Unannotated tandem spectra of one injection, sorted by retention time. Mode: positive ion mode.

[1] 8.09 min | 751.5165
msms:
- [751.5197, 100]

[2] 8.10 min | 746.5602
msms:
- [133.0860, 100]
- [177.1124, 76]
- [184.0751, 92]
- [221.1383, 39]
- [605.5469, 59]
- [746.5704, 56]

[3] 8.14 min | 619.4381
msms:
- [289.9420, 2]
- [292.9238, 2]
- [331.9552, 3]
- [351.9621, 3]
- [353.9510, 2]
- [393.9683, 5]
- [413.9799, 7]
- [415.9721, 4]
- [455.9879, 8]
- [457.9836, 3]
- [475.9961, 10]
- [477.9938, 12]
- [540.0052, 36]
- [541.0051, 2]
- [558.0136, 12]
- [619.4387, 100]

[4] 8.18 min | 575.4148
msms:
- [519.2613, 15]
- [520.2606, 5]
- [575.4130, 100]

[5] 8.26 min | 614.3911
msms:
- [614.3922, 100]

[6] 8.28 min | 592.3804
msms:
- [184.0728, 46]
- [592.3779, 100]

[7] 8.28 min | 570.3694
msms:
- [133.0844, 3]
- [570.3678, 100]

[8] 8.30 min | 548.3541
msms:
- [548.3542, 100]

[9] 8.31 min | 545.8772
msms:
- [133.0871, 100]

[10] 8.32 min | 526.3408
msms:
- [135.0030, 4]
- [144.0755, 4]
- [177.1143, 4]
- [526.3431, 100]

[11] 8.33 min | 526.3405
msms:
- [526.3417, 100]
- [526.8403, 89]

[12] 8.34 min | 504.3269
msms:
- [133.0827, 6]
- [504.3271, 100]

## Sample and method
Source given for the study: food metagenome
Mass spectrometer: maXis
Study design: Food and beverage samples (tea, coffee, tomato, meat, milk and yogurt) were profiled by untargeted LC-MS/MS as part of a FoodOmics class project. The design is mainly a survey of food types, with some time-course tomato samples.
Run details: material: yogurt; extract: ethanol; method: C18 reversed-phase UHPLC, maXis Impact, positive mode
Dataset: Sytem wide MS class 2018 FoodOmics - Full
